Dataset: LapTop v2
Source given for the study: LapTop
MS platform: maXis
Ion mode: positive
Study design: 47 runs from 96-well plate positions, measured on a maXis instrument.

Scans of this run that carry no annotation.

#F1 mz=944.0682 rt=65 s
peakList = [(167.0786, 100), (181.0970, 83), (278.1089, 79), (411.1678, 88), (519.0448, 77), (519.5523, 88), (564.0903, 67), (588.8252, 69), (592.0916, 79), (606.9614, 63), (619.0434, 63), (631.9741, 92), (646.4484, 69), (666.9434, 60), (668.8500, 79), (672.5065, 63), (674.0131, 98), (685.1481, 69), (692.0047, 85), (699.0690, 63), (715.9683, 81), (782.6720, 92), (783.7071, 63), (801.5493, 62), (851.0693, 69), (855.0188, 75), (906.1155, 77), (909.0091, 77)]

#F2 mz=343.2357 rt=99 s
peakList = [(67.9914, 2), (96.9398, 2), (105.0348, 5), (124.9931, 2), (137.0632, 3), (143.1117, 2), (144.0648, 2), (148.1945, 2), (157.0823, 3), (163.0746, 11), (164.0797, 4), (165.0894, 3), (166.1007, 3), (166.9964, 3), (176.1882, 2), (177.8285, 3), (181.0820, 10), (183.0994, 100), (184.1015, 4), (187.0801, 3), (199.0567, 3), (223.0957, 4), (224.1106, 3), (227.1184, 3), (233.0848, 3), (256.9744, 3), (297.0448, 3), (341.1372, 3)]

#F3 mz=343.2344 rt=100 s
peakList = [(70.0249, 8), (72.0141, 6), (91.0507, 5), (92.0572, 5), (96.1270, 9), (105.0344, 27), (106.0366, 6), (110.0338, 7), (112.8615, 7), (121.0627, 5), (131.1225, 7), (140.9976, 5), (163.0675, 5), (165.0863, 5), (172.0659, 6), (173.1056, 6), (178.9972, 5), (182.9859, 7), (183.0993, 100), (184.1003, 15), (187.0676, 7), (193.0769, 5), (195.1159, 6), (197.0400, 5), (199.0662, 5), (205.0558, 6), (245.0193, 5), (341.2761, 8)]

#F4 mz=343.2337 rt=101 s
peakList = [(83.0579, 7), (91.0545, 5), (105.0172, 4), (105.0323, 11), (106.0345, 7), (107.0444, 6), (129.8799, 5), (139.0398, 6), (142.9547, 6), (163.0743, 11), (165.0976, 6), (167.0735, 7), (176.0694, 5), (181.0436, 7), (181.0862, 5), (182.1261, 7), (183.1002, 100), (184.1039, 8), (185.1068, 7), (195.0381, 5), (203.1240, 8), (206.0622, 5), (210.0404, 6), (212.0742, 9), (229.1307, 6), (261.1063, 6), (263.0088, 5), (341.1548, 7)]

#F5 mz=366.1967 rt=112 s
peakList = [(97.0984, 84), (123.0774, 72), (135.0659, 95), (165.0873, 78), (171.1176, 86), (175.1496, 66), (177.1078, 66), (183.0992, 71), (190.8616, 100), (192.9994, 98), (193.0436, 67), (200.0886, 71), (202.8911, 66), (205.0869, 88), (207.0623, 74), (209.0725, 67), (213.1092, 74), (219.0900, 76), (222.0848, 81), (227.0104, 66), (235.0957, 66), (243.1004, 79), (251.1454, 78), (275.2942, 97), (281.1282, 71), (294.0704, 69), (301.0681, 69), (363.1641, 76)]

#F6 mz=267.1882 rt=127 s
peakList = [(78.0889, 51), (93.0673, 45), (97.0631, 43), (125.0575, 39), (130.1746, 41), (132.0280, 38), (143.0854, 57), (154.9461, 47), (156.9651, 38), (158.9745, 46), (166.9937, 43), (167.0708, 41), (171.9971, 56), (179.0077, 48), (179.1248, 58), (192.0971, 40), (197.0734, 50), (205.1154, 47), (206.1106, 42), (209.1651, 39), (212.0365, 41), (224.1313, 38), (241.0172, 39), (249.1130, 39), (249.1403, 100), (251.1328, 47), (259.0121, 44), (265.1401, 71)]

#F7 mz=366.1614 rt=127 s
peakList = [(98.8878, 76), (143.9120, 68), (151.9851, 52), (157.0797, 77), (163.0318, 66), (169.0222, 58), (177.0310, 69), (181.0675, 79), (181.0860, 70), (183.1026, 65), (191.0732, 66), (192.0778, 62), (193.0795, 54), (197.0749, 55), (211.0618, 52), (213.0163, 58), (214.9915, 73), (219.1224, 61), (224.1015, 70), (232.1717, 80), (241.0943, 58), (243.1055, 89), (251.0856, 61), (303.1280, 55), (304.1675, 65), (308.2213, 100), (349.1788, 80), (350.1307, 54)]

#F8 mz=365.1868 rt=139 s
peakList = [(83.9719, 36), (129.0630, 34), (142.0265, 35), (150.0618, 36), (152.0462, 50), (167.0704, 100), (171.0965, 57), (180.0201, 39), (181.0755, 35), (183.1095, 40), (185.0494, 35), (189.0199, 35), (205.0831, 35), (207.0966, 35), (211.0762, 36), (217.0462, 36), (225.1088, 36), (232.0717, 49), (239.0392, 42), (243.1024, 46), (253.0176, 41), (267.1657, 37), (302.1040, 39), (303.0968, 52), (345.1365, 35), (357.1836, 36), (363.1424, 35), (363.2637, 35)]

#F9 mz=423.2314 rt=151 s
peakList = [(53.9454, 8), (110.0630, 6), (124.0500, 7), (137.0618, 8), (140.0428, 7), (147.0396, 6), (151.0390, 7), (157.0997, 6), (166.0878, 7), (167.0697, 7), (177.0496, 7), (178.9492, 9), (187.0076, 6), (191.0512, 7), (207.1024, 8), (221.0843, 10), (223.0949, 100), (224.0977, 7), (225.1142, 23), (226.1112, 9), (227.0733, 8), (227.1222, 7), (239.0950, 6), (263.1763, 8), (267.1559, 8), (278.0989, 7), (291.0840, 8), (323.1122, 7)]

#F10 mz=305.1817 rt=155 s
peakList = [(46.0047, 7), (80.9099, 8), (87.9747, 10), (88.8873, 9), (93.0348, 8), (94.0410, 16), (103.0478, 8), (111.0604, 9), (122.0360, 59), (123.0444, 7), (124.9887, 8), (132.0875, 9), (133.0285, 8), (136.9255, 9), (137.0600, 100), (138.0647, 11), (141.0688, 16), (151.0746, 13), (152.0575, 11), (153.0719, 17), (154.0836, 8), (162.0888, 8), (165.0695, 9), (167.0702, 10), (170.0778, 8), (196.0587, 10), (245.1035, 7), (289.1604, 9)]

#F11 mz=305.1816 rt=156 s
peakList = [(54.0243, 8), (56.9091, 8), (85.0890, 9), (94.0417, 37), (94.1043, 8), (95.0868, 10), (109.0639, 8), (116.9025, 8), (120.0496, 9), (121.9812, 14), (122.0365, 77), (134.0350, 12), (137.0589, 100), (138.0643, 13), (141.0637, 9), (152.0653, 19), (153.0726, 31), (155.0529, 8), (161.0398, 10), (165.0639, 10), (167.0683, 8), (168.0527, 12), (182.0706, 13), (197.0575, 13), (198.0658, 18), (199.0717, 8), (241.0862, 15), (244.1113, 9)]

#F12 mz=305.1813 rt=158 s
peakList = [(57.9990, 5), (86.0549, 5), (94.0422, 49), (116.0570, 5), (117.0682, 6), (119.0561, 5), (121.0628, 8), (122.0359, 63), (123.0401, 12), (137.0600, 100), (138.0626, 15), (141.0693, 13), (151.0529, 9), (151.8285, 5), (152.0629, 27), (153.0689, 23), (154.0812, 5), (162.0661, 6), (168.0492, 6), (169.0661, 11), (171.0762, 6), (172.0816, 7), (181.0631, 22), (197.0657, 9), (198.0672, 12), (209.0544, 8), (213.0854, 7), (217.0231, 5)]

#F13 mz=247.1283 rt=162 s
peakList = [(65.9329, 10), (100.0301, 10), (103.0579, 10), (108.8978, 10), (126.0379, 10), (128.0732, 13), (133.0571, 10), (134.0593, 14), (137.1004, 11), (142.0666, 11), (144.0701, 18), (144.9588, 10), (155.9677, 10), (159.0548, 20), (159.0910, 12), (162.0710, 12), (171.1150, 10), (172.1001, 19), (187.0868, 100), (199.0492, 10), (199.0844, 17), (200.0921, 20), (201.0349, 10), (201.1063, 18), (215.0812, 60), (229.0957, 81), (230.1048, 51), (231.1089, 22)]

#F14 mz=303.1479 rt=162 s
peakList = [(91.0487, 6), (93.8594, 6), (94.0403, 21), (95.0480, 8), (111.0415, 6), (122.0368, 80), (122.0635, 6), (128.0597, 6), (137.0599, 100), (138.0630, 15), (141.0671, 14), (147.0396, 6), (152.0648, 19), (153.0701, 8), (154.0764, 6), (165.0516, 6), (169.0655, 10), (170.0424, 6), (170.0738, 6), (176.0482, 7), (181.0614, 10), (183.0820, 7), (193.0720, 6), (199.0773, 9), (201.0534, 7), (209.0577, 12), (213.0831, 8), (284.0800, 6)]

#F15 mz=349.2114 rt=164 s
peakList = [(110.0363, 11), (119.0842, 11), (125.0579, 27), (131.0815, 10), (132.0600, 15), (139.0406, 21), (139.0606, 11), (141.0558, 20), (142.0668, 10), (153.0556, 71), (154.0630, 42), (154.1304, 12), (155.0306, 12), (155.0565, 10), (155.0826, 18), (163.0344, 16), (181.0498, 16), (185.0828, 100), (191.0898, 10), (211.0759, 17), (213.0533, 10), (219.0136, 11), (219.0811, 11), (221.0518, 10), (222.0612, 10), (233.0930, 14), (251.1203, 13), (268.0734, 12)]

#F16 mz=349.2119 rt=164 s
peakList = [(99.0540, 10), (108.0487, 10), (110.0367, 22), (116.9283, 10), (119.0522, 9), (121.0234, 9), (122.0999, 10), (125.0591, 41), (127.0513, 10), (139.0362, 28), (140.0484, 9), (153.0539, 100), (154.0614, 53), (155.0656, 15), (156.0746, 9), (157.0781, 10), (169.0714, 17), (181.0663, 15), (185.0821, 69), (201.0632, 10), (209.0560, 11), (211.0751, 13), (224.1136, 10), (247.0757, 10), (284.0653, 10), (303.0520, 9), (304.1331, 10), (310.1411, 11)]

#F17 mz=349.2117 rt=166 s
peakList = [(95.0126, 15), (109.0287, 11), (110.0362, 42), (111.0452, 15), (119.0430, 12), (119.0875, 18), (125.0589, 50), (139.0396, 37), (150.0279, 16), (152.0612, 11), (153.0564, 96), (154.0607, 42), (155.0309, 25), (157.0624, 11), (165.0210, 11), (165.0951, 14), (170.0574, 27), (173.0585, 13), (176.9122, 11), (177.0550, 16), (185.0808, 100), (186.0878, 18), (210.0664, 20), (212.0755, 12), (213.0833, 13), (272.0208, 11), (275.0995, 13), (292.1097, 11)]

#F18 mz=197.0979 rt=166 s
peakList = [(55.9382, 11), (83.9030, 11), (95.0888, 15), (99.0461, 13), (104.0576, 11), (105.0336, 12), (108.0194, 46), (109.0204, 13), (112.0160, 11), (114.9798, 14), (115.0566, 11), (118.9259, 12), (121.8737, 14), (123.0797, 16), (125.0188, 12), (130.1339, 11), (138.9438, 14), (139.0516, 15), (141.0548, 12), (143.9742, 11), (147.0783, 16), (151.0379, 100), (152.0490, 11), (153.0437, 13), (165.0542, 12), (166.0162, 13), (178.0221, 12), (181.0494, 14)]

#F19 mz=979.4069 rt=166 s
peakList = [(129.0948, 6), (154.0219, 5), (185.0887, 5), (186.0491, 5), (206.0651, 6), (211.9180, 5), (241.1779, 5), (263.0733, 6), (275.0897, 5), (279.0617, 5), (293.0043, 5), (295.1082, 5), (321.1317, 6), (325.0474, 5), (331.0785, 5), (363.0746, 6), (365.1008, 5), (371.0140, 5), (418.0393, 5), (431.0726, 5), (496.7597, 5), (500.7041, 5), (501.1608, 100), (502.1669, 19), (502.2440, 6), (503.1636, 12), (673.7245, 6), (818.1191, 6)]

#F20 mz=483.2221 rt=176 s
peakList = [(99.0440, 20), (137.0590, 82), (142.0952, 20), (153.0577, 34), (165.0668, 26), (181.0514, 20), (181.0710, 23), (190.0986, 20), (193.0726, 40), (194.0651, 27), (196.0925, 21), (205.0658, 29), (220.1449, 20), (237.0865, 29), (243.0601, 25), (259.1560, 20), (265.0909, 24), (267.1552, 41), (283.1518, 71), (295.1495, 30), (297.1204, 27), (297.1694, 33), (298.1169, 23), (299.1447, 41), (325.1463, 20), (455.4698, 20), (481.2618, 100), (481.3316, 20)]

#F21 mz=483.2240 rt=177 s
peakList = [(107.0562, 32), (119.0505, 28), (137.0584, 100), (151.0755, 41), (153.0533, 31), (155.0748, 28), (187.0847, 28), (193.0846, 36), (211.0761, 30), (222.0693, 56), (225.1045, 48), (239.1238, 69), (265.0847, 38), (267.1505, 52), (279.0924, 34), (281.0714, 29), (281.1323, 69), (283.1497, 72), (285.1104, 38), (293.1359, 32), (295.1107, 28), (295.1575, 42), (296.1565, 39), (297.1608, 37), (299.1454, 42), (311.1046, 29), (316.1829, 28), (481.2589, 72)]

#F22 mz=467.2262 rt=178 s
peakList = [(122.0360, 14), (128.9952, 13), (137.0235, 13), (150.0643, 13), (160.8933, 13), (163.0902, 15), (165.0592, 13), (181.0434, 14), (184.0724, 14), (185.0602, 15), (192.9662, 13), (206.0991, 16), (209.0750, 15), (225.1046, 36), (231.1698, 17), (233.0521, 15), (239.1324, 23), (243.0899, 15), (244.0396, 13), (251.1177, 20), (253.1275, 14), (267.1564, 23), (279.1293, 22), (281.1392, 56), (282.1390, 20), (283.1522, 100), (284.1531, 22), (383.0953, 13)]

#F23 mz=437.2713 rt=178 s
peakList = [(98.9729, 49), (102.0390, 58), (104.0900, 48), (109.0681, 51), (111.0499, 49), (117.0639, 53), (137.0562, 57), (161.0575, 49), (162.0888, 100), (163.0382, 77), (177.0524, 58), (179.1542, 49), (182.9402, 75), (183.0639, 49), (225.1060, 87), (226.1140, 51), (239.1194, 54), (240.7673, 63), (243.0685, 49), (251.1239, 68), (267.1631, 89), (279.0916, 51), (279.1547, 89), (282.1362, 51), (289.0758, 58), (299.0772, 55), (379.7054, 56), (415.9641, 57)]

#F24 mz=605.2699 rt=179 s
peakList = [(127.0760, 42), (147.0373, 39), (154.1231, 41), (175.0392, 39), (191.0761, 38), (203.1070, 39), (219.0974, 39), (229.9442, 44), (241.0420, 39), (249.1076, 63), (251.0805, 42), (252.1456, 41), (257.0869, 50), (273.0617, 44), (281.1354, 67), (291.1215, 43), (292.0998, 41), (299.0876, 44), (299.1495, 41), (300.0995, 47), (305.1346, 59), (321.1253, 54), (323.1485, 93), (351.1400, 100), (372.1214, 46), (397.1348, 68), (557.1832, 42), (603.2264, 48)]

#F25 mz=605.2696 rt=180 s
peakList = [(70.1031, 50), (109.0681, 52), (117.9520, 58), (119.0509, 65), (128.0238, 50), (138.0568, 54), (175.0445, 49), (182.0806, 49), (184.1391, 49), (189.0685, 60), (228.1295, 51), (247.1250, 71), (267.1572, 81), (273.1077, 52), (279.1016, 54), (282.1730, 51), (297.1340, 54), (319.1179, 67), (325.1208, 51), (325.1459, 63), (349.2014, 50), (356.2150, 54), (365.1632, 100), (376.1297, 52), (447.1819, 72), (499.1826, 66), (590.1910, 54), (603.6887, 50)]

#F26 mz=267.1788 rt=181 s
peakList = [(115.0539, 100), (116.0609, 77), (117.0662, 19), (128.0608, 31), (129.0702, 48), (131.0471, 27), (140.0586, 19), (141.0697, 63), (142.0774, 18), (143.0500, 19), (143.0816, 24), (144.0565, 32), (145.0648, 22), (146.0748, 21), (152.0571, 22), (153.0731, 19), (157.0642, 35), (159.0801, 29), (160.0475, 30), (161.0611, 31), (169.0657, 20), (170.0716, 23), (171.0425, 18), (173.0562, 28), (174.0636, 19), (187.0718, 31), (204.0784, 34), (249.1205, 26)]

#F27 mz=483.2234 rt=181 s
peakList = [(123.0413, 4), (137.0590, 28), (138.0624, 4), (161.0554, 4), (165.0695, 6), (174.0689, 4), (194.0717, 4), (221.0576, 5), (222.0676, 6), (225.0952, 4), (225.1125, 4), (238.0915, 4), (241.0491, 5), (253.0822, 4), (253.1460, 4), (254.0828, 4), (265.0845, 8), (266.0848, 4), (267.1016, 5), (267.1589, 9), (268.1273, 5), (268.1562, 4), (282.0823, 4), (285.1154, 7), (297.1153, 10), (297.1647, 5), (298.1154, 5), (481.2614, 100)]

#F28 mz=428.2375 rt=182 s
peakList = [(70.9883, 12), (104.1062, 13), (106.8838, 12), (124.9992, 17), (131.0861, 11), (146.0695, 12), (153.1174, 12), (158.0755, 24), (159.8307, 13), (161.0953, 11), (163.0750, 11), (166.0678, 11), (173.1014, 12), (181.0335, 11), (181.0856, 11), (184.0725, 100), (207.1168, 12), (219.1066, 17), (225.0492, 11), (227.1261, 12), (239.1285, 15), (254.0563, 11), (257.1274, 11), (268.1540, 22), (276.9826, 11), (291.1010, 13), (393.2032, 11), (426.1773, 12)]

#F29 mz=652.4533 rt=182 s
peakList = [(95.9750, 17), (145.0929, 19), (145.8292, 23), (147.0517, 17), (147.0791, 33), (181.0489, 23), (185.0901, 19), (212.1461, 21), (233.0969, 18), (244.1280, 100), (258.0881, 20), (283.1493, 23), (307.1077, 23), (321.1172, 22), (337.1639, 25), (345.0924, 20), (351.1686, 19), (353.1891, 25), (355.1731, 28), (363.1654, 19), (365.1348, 38), (365.1895, 18), (367.1806, 23), (368.1810, 24), (369.1896, 19), (383.2037, 25), (402.6958, 25), (407.1334, 27)]

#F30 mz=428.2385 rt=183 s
peakList = [(97.0984, 11), (118.0902, 14), (124.9998, 32), (128.9117, 11), (140.0616, 12), (143.0474, 19), (147.0830, 11), (158.0714, 13), (166.0644, 14), (170.0709, 12), (184.0737, 100), (189.0568, 16), (190.0569, 21), (201.0913, 22), (203.1012, 16), (215.1369, 27), (221.0873, 11), (221.1257, 13), (243.0818, 25), (245.1358, 16), (251.1313, 14), (266.0553, 12), (267.1508, 13), (268.1681, 15), (268.9499, 11), (397.2315, 12), (410.2062, 12), (410.2731, 21)]
